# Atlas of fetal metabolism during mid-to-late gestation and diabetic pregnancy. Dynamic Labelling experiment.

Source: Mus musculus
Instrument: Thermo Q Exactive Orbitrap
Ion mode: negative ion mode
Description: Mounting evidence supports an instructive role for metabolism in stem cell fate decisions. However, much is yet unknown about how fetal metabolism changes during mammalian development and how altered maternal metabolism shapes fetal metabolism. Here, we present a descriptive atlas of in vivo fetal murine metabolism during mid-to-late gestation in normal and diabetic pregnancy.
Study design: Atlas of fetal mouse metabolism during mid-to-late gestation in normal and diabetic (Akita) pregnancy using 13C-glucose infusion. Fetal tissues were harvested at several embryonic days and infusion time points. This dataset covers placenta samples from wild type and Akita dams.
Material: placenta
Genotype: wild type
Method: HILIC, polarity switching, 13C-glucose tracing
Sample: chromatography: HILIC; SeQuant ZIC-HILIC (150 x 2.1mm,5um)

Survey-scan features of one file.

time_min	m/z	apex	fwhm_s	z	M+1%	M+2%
15.01	436.843	3.8e4	43	-	-	-
15.01	391.866	2.5e4	36	-	-	-
15.01	300.916	2.3e4	47	-	-	-
15.01	426.974	2.0e4	69	-	-	-
15.01	596.785	1.8e4	40	-	-	-
15.01	441.846	1.6e4	33	-	-	-
15.01	425.850	1.5e4	33	-	-	-
15.07	416.841	1.8e5	46	-	-	-
15.07	384.875	7.8e4	39	-	-	-
15.07	562.797	5.7e4	43	-	-	-
15.07	540.818	5.6e4	46	-	-	-
15.07	629.902	4.7e4	46	-	-	-
15.07	351.889	4.2e4	39	-	-	-
15.07	452.836	2.3e4	36	-	-	-
15.07	644.768	1.7e4	26	-	-	-
15.07	485.823	1.6e4	17	-	-	-
15.07	180.925	1.4e4	33	-	-	-
15.07	418.839	1.4e4	36	-	-	-
15.07	431.858	1.3e4	30	-	-	-
15.07	385.375	1.2e4	20	-	-	-
15.07	409.357	1.2e4	23	-	-	-
15.07	660.767	1.1e4	33	-	-	-
15.07	437.857	1.1e4	20	-	-	-
15.07	177.091	1.1e4	160	-	-	-
15.07	655.760	1.0e4	23	-	-	-
15.07	528.820	9.7e3	23	-	-	-
15.12	522.804	7.0e4	39	-	-	-
15.12	474.847	4.0e4	46	-	-	-
15.12	646.783	3.8e4	46	-	-	-
15.12	465.833	2.9e4	39	-	-	-
15.12	406.880	2.4e4	36	-	-	-
15.12	472.832	2.0e4	33	-	-	-
15.12	505.825	1.9e4	33	-	-	-
15.12	352.861	1.8e4	36	-	-	-
15.18	456.833	1.2e5	46	-	-	-
15.18	359.869	4.8e4	50	-	-	-
15.18	458.825	2.3e4	43	-	-	-
15.18	558.800	2.3e4	30	-	-	-
15.18	399.863	2.0e4	36	-	-	-
15.18	648.765	1.7e4	20	-	-	-
15.18	411.863	1.7e4	26	-	-	-
15.18	538.804	1.7e4	26	-	-	-
15.18	591.786	1.6e4	33	-	-	-
15.18	409.855	1.6e4	20	-	-	-
15.18	801.839	1.5e4	30	-	-	-
15.18	403.873	1.5e4	26	-	-	-
15.18	422.857	1.4e4	33	-	-	-
15.18	652.757	1.4e4	20	-	-	-
15.18	419.851	1.4e4	30	-	-	-
15.18	338.884	1.2e4	30	-	-	-
15.18	549.795	1.2e4	27	-	-	-
15.18	681.752	1.1e4	23	-	-	-
15.18	610.767	1.1e4	30	-	-	-
15.18	97.028	9.6e3	93	-	-	-
15.23	266.928	4.5e4	64	-	-	-
15.23	668.762	4.0e4	36	-	-	-
15.23	695.874	3.1e4	43	-	-	-
15.23	240.949	3.0e4	67	-	-	-
15.23	109.985	2.8e4	74	-	-	-
15.23	594.793	2.2e4	30	-	-	-
15.23	571.796	1.8e4	26	-	-	-
15.23	167.053	1.6e4	312	-	-	-
15.23	476.836	1.3e4	33	-	-	-
15.23	595.784	1.2e4	20	-	-	-
15.23	125.899	1.2e4	50	-	-	-
15.23	499.819	1.1e4	26	-	-	-
15.23	496.814	9.7e3	20	-	-	-
15.29	840.697	7.3e4	36	-	-	-
15.29	628.768	6.5e4	39	-	-	-
15.29	372.892	4.4e4	43	-	-	-
15.29	306.921	4.4e4	57	-	-	-
15.29	331.893	3.3e4	43	-	-	-
15.29	404.871	3.1e4	47	-	-	-
15.29	774.726	2.5e4	33	-	-	-
15.29	246.897	2.5e4	57	-	-	-
15.29	210.080	2.3e4	66	-	-	-
15.29	280.942	1.9e4	36	-	-	-
15.29	346.913	1.9e4	36	-	-	-
15.29	564.789	1.8e4	33	-	-	-
15.29	700.755	1.5e4	29	-	-	-
15.29	114.950	1.3e4	166	-	-	-
15.34	580.811	6.8e4	57	-	-	-
15.34	734.733	4.9e4	36	-	-	-
15.34	417.861	2.9e4	43	-	-	-
15.34	478.856	2.7e4	53	-	-	-
15.34	412.885	2.6e4	50	-	-	-
15.34	438.864	2.5e4	46	-	-	-
15.34	91.637	2.0e4	40	-	-	-
15.34	461.836	1.9e4	29	-	-	-
15.34	658.763	1.8e4	23	-	-	-
15.34	332.900	1.7e4	43	-	-	-
15.34	428.851	1.7e4	46	-	-	-
15.34	986.653	1.6e4	23	-	-	-
15.34	880.690	1.6e4	29	-	-	-
15.34	647.771	1.5e4	26	-	-	-
15.39	103.411	2.8e4	20	-	-	-
15.39	79.863	2.7e4	13	-	-	-
15.39	439.862	2.2e4	27	-	-	-
15.39	101.979	2.0e4	64	-	-	-
15.39	492.843	2.0e4	21	-	-	-
